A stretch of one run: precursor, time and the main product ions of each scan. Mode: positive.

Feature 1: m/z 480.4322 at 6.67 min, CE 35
**Vs above 50% of base peak** 450.9779 / 452.9558 / 462.0639
**S 20-50%** 433.4735 / 438.8789
**M 5-20%** 181.2054 / 274.9925 / 440.0030 / 464.4270

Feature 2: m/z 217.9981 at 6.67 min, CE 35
**Vs above 50% of base peak** 176.9069 / 199.7910
**S 20-50%** 171.9495
**M 5-20%** 154.9930 / 173.1006 / 173.9255 / 175.0373 / 189.9965 / 197.0284 / 200.9555

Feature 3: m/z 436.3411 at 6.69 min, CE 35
**Vs above 50% of base peak** 391.0014
**W below 5%** 148.8819

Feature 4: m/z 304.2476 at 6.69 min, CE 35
**Vs above 50% of base peak** 262.8949 / 286.1500 / 286.9686
**S 20-50%** 263.8959 / 280.8027
**M 5-20%** 199.1548 / 218.8794 / 258.9060
**W below 5%** 268.9782 / 281.9733

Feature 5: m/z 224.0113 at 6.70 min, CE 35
**Vs above 50% of base peak** 182.8782
**S 20-50%** 207.0670
**M 5-20%** 200.8017 / 208.0265
**W below 5%** 152.0264 / 153.0818 / 177.8903 / 179.0026 / 180.0319 / 210.0614

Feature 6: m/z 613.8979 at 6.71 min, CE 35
**Vs above 50% of base peak** 357.1617
**S 20-50%** 240.1628 / 268.0565 / 269.0321 / 358.0082 / 567.9899 / 595.8475

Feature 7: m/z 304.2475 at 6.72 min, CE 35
**Vs above 50% of base peak** 262.9268 / 286.8004
**S 20-50%** 280.6942 / 286.0074
**M 5-20%** 199.1876 / 258.0960 / 259.0824 / 263.8923
**W below 5%** 218.8395 / 281.3024

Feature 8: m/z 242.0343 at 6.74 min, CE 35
**Vs above 50% of base peak** 200.9150
**S 20-50%** 223.2301 / 224.1400
**M 5-20%** 80.9813 / 123.1570 / 196.0960
**W below 5%** 127.1530 / 164.9134 / 181.1649 / 205.0142

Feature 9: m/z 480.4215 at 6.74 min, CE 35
**Vs above 50% of base peak** 433.9968
**S 20-50%** 211.9508 / 421.0216 / 462.1656
**M 5-20%** 196.0307 / 318.8714 / 381.6954 / 434.9829 / 438.9888 / 448.1535

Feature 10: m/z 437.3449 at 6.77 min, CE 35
**Vs above 50% of base peak** 392.2448
**M 5-20%** 261.0380 / 265.1900 / 395.9222 / 418.8591
**W below 5%** 280.2729 / 377.2713 / 390.4144 / 397.0197 / 421.4332

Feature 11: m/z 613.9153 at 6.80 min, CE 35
**Vs above 50% of base peak** 356.1935 / 359.3351 / 601.0591
**S 20-50%** 271.0605 / 331.2854 / 343.2424 / 487.5530 / 498.0633 / 596.0142 / 597.2068

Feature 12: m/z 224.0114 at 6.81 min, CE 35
**Vs above 50% of base peak** 182.8642
**S 20-50%** 207.0723
**M 5-20%** 200.8146 / 207.9931
**W below 5%** 151.9954 / 153.0523 / 177.0398 / 177.9366

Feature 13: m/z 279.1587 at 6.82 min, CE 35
**Vs above 50% of base peak** 204.8491
**S 20-50%** 148.9504
**M 5-20%** 167.0073 / 237.9359 / 261.0201
**W below 5%** 202.9829 / 219.1640 / 221.2009 / 225.1614 / 233.0357

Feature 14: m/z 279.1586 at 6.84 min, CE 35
**Vs above 50% of base peak** 204.8038
**S 20-50%** 148.9968
**M 5-20%** 166.9789 / 237.9821 / 261.1465
**W below 5%** 135.1488 / 201.1769 / 220.0104 / 233.1571 / 236.1708

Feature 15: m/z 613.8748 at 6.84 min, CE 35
**Vs above 50% of base peak** 355.0836 / 357.9788 / 415.3065
**S 20-50%** 457.0209 / 585.8675 / 596.4377 / 597.6159

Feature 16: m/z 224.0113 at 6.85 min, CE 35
**Vs above 50% of base peak** 182.8290
**S 20-50%** 207.0085
**M 5-20%** 153.1105 / 208.0880
**W below 5%** 152.0106 / 177.9737 / 200.8445

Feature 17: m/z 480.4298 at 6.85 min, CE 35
**Vs above 50% of base peak** 382.7776
**S 20-50%** 236.8183 / 318.8914 / 435.1347
**M 5-20%** 198.1925 / 340.9142 / 438.7665 / 451.0632 / 459.9032 / 462.7581

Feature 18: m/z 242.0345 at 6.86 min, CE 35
**Vs above 50% of base peak** 200.8113
**M 5-20%** 121.0846 / 134.9420 / 149.1058 / 205.1778 / 224.1807
**W below 5%** 95.0861 / 210.1162 / 213.8629 / 218.7477

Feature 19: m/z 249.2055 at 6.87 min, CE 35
**Vs above 50% of base peak** 173.0340
**M 5-20%** 100.9880 / 116.9377 / 174.8523 / 231.0225
**W below 5%** 202.9989

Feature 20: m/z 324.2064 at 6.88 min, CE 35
**Vs above 50% of base peak** 268.1959
**W below 5%** 212.1445 / 278.9428

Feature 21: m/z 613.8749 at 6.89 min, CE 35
**Vs above 50% of base peak** 282.1948 / 355.3063 / 357.2844 / 359.1187 / 534.9588 / 555.0994 / 572.7693 / 596.0093
**S 20-50%** 594.1325 / 597.1321

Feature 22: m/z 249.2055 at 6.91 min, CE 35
**Vs above 50% of base peak** 172.9380
**M 5-20%** 100.9053 / 116.9621 / 174.9541 / 231.0464
**W below 5%** 159.0063 / 191.0680 / 193.1391 / 203.0665

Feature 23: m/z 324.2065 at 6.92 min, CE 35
**Vs above 50% of base peak** 268.1189
**W below 5%** 212.0960 / 279.0469

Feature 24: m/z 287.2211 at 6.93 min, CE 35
**Vs above 50% of base peak** 224.9923 / 259.1410 / 269.2658
**S 20-50%** 161.0089 / 174.9698 / 199.0675 / 222.8976 / 226.9668 / 241.2302 / 245.7700

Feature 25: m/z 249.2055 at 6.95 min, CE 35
**Vs above 50% of base peak** 173.1009
**S 20-50%** 114.8811
**M 5-20%** 100.8631 / 116.9892 / 174.9112 / 230.9794
**W below 5%** 193.0892 / 202.9542 / 207.9948

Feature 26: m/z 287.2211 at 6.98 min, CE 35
**Vs above 50% of base peak** 224.9012 / 245.9918 / 268.9182 / 269.9662
**S 20-50%** 159.1206 / 174.9868 / 188.9642 / 199.0433 / 240.7288 / 250.8528

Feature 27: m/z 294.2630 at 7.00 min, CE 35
**Vs above 50% of base peak** 249.0789
**W below 5%** 252.9005 / 275.9578

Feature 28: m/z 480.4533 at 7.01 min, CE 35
**Vs above 50% of base peak** 435.1888 / 436.8974 / 438.7780 / 439.7567 / 449.7038 / 463.0408 / 466.4788
**S 20-50%** 384.8574 / 400.9806 / 457.5233

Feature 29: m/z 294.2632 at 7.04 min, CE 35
**Vs above 50% of base peak** 249.0233
**M 5-20%** 252.9665
**W below 5%** 275.8559

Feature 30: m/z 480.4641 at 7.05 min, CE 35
**Vs above 50% of base peak** 373.2856 / 421.3232 / 433.9294 / 462.2037 / 462.8806
**S 20-50%** 207.0923 / 347.9789 / 401.0504 / 413.6939 / 453.8687

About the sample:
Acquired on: LTQ-FT (Thermo Fisher Scientific)
Run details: blank or medium control
Data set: LC-MS analysis of parsley
